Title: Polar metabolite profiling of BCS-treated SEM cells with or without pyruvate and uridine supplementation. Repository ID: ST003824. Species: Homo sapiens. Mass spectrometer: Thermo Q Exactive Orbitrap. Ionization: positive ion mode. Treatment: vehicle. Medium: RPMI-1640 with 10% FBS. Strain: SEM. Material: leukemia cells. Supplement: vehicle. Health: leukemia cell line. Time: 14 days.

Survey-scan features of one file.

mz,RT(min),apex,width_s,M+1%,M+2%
284.031,9.72,1.6e5,15,-,-
80.972,9.72,1.5e5,15,-,-
191.127,9.72,1.1e5,7,-,-
353.106,9.72,1.0e5,6,-,-
461.356,9.72,9.7e4,19,-,-
149.117,9.72,9.6e4,56,-,-
538.043,9.72,8.2e4,27,-,-
184.091,9.75,2.9e5,9,-,-
161.164,9.75,1.9e5,33,-,-
353.121,9.75,1.6e5,7,-,-
396.161,9.75,1.3e5,9,-,-
174.204,9.75,1.1e5,468,-,-
582.207,9.77,3.8e5,7,-,-
399.072,9.77,2.4e5,9,-,-
264.054,9.77,1.8e5,22,-,-
166.026,9.77,1.2e5,10,-,-
91.783,9.77,1.1e5,6,-,-
371.313,9.77,1.1e5,34,-,-
425.042,9.77,1.0e5,22,-,-
86.096,9.80,5.7e5,13,-,-
550.205,9.80,4.8e5,9,-,-
263.053,9.80,4.0e5,16,-,-
264.046,9.80,3.3e5,22,-,-
378.121,9.80,2.4e5,9,-,-
166.062,9.80,1.3e5,10,-,-
116.034,9.80,1.3e5,13,-,-
572.184,9.80,1.1e5,7,-,-
128.143,9.82,4.2e5,106,-,-
80.973,9.82,2.6e5,13,-,-
369.116,9.82,2.3e5,9,-,-
159.185,9.82,2.0e5,230,-,-
119.089,9.82,1.7e5,45,-,-
186.052,9.82,1.5e5,13,-,-
218.110,9.82,1.2e5,30,-,-
280.161,9.82,7.3e4,64,-,-
113.071,9.82,7.2e4,15,-,-
98.096,9.82,5.8e4,74,-,-
115.075,9.82,5.8e4,39,-,-
71.073,9.85,3.7e5,10,-,-
92.046,9.85,1.5e5,7,-,-
444.377,9.85,1.4e5,45,-,-
150.127,9.85,1.0e5,116,-,-
187.180,9.85,8.9e4,233,-,-
120.102,9.85,8.8e4,10,-,-
184.087,9.87,5.1e5,18,-,-
398.079,9.87,1.7e5,9,-,-
710.110,9.90,5.0e5,13,30,-
184.088,9.90,3.4e5,9,-,-
893.172,9.90,1.3e5,10,-,-
160.133,9.90,8.0e4,146,-,-
335.090,9.90,7.2e4,10,-,-
76.457,9.90,7.0e4,10,-,-
84.044,9.92,4.7e5,19,-,-
258.109,9.92,3.7e5,6,-,-
178.122,9.92,1.7e5,98,-,-
336.138,9.92,1.5e5,15,-,-
76.458,9.92,1.5e5,10,-,-
190.199,9.92,1.5e5,65,-,-
461.356,9.92,1.2e5,10,-,-
139.123,9.95,4.7e5,58,-,-
184.008,9.95,4.2e5,7,-,-
321.052,9.95,3.4e5,13,-,-
530.053,9.95,2.1e5,13,-,-
376.024,9.95,1.4e5,13,-,-
213.159,9.95,1.1e5,477,-,-
140.010,9.95,7.5e4,12,-,-
132.076,9.95,7.2e4,15,-,-
126.265,9.95,6.1e4,9,-,-
166.086,9.95,5.3e4,27,-,-
537.164,9.95,5.3e4,18,-,-
306.074,9.97,3.7e5,10,-,-
136.021,9.97,2.4e5,476,-,-
263.049,9.97,2.3e5,24,-,-
543.024,9.97,1.9e5,10,-,-
144.138,9.97,1.7e5,505,-,-
716.149,9.97,1.1e5,12,-,-
172.116,9.97,9.8e4,104,-,-
713.113,9.97,9.5e4,9,-,-
184.126,9.97,9.4e4,7,-,-
73.064,9.97,9.1e4,43,-,-
421.320,9.97,7.7e4,18,-,-
141.091,9.97,6.4e4,473,-,-
138.091,9.97,6.0e4,351,-,-
154.049,9.97,4.4e4,80,-,-
158.117,9.97,4.1e4,7,-,-
478.097,9.99,9.0e4,12,-,-
184.027,9.99,7.8e4,13,-,-
241.154,9.99,7.3e4,19,-,-
228.231,9.99,7.2e4,39,-,-
309.077,9.99,6.7e4,9,-,-
169.122,9.99,6.7e4,79,-,-
152.016,9.99,5.4e4,28,-,-
380.097,9.99,5.2e4,9,-,-
300.200,9.99,4.6e4,215,-,-
123.091,9.99,3.8e4,10,-,-
368.261,9.99,3.8e4,10,-,-
475.093,10.02,4.8e5,13,17,-
477.078,10.02,4.5e5,16,17,-
491.088,10.02,1.8e5,12,-,-
378.066,10.02,1.1e5,12,-,-
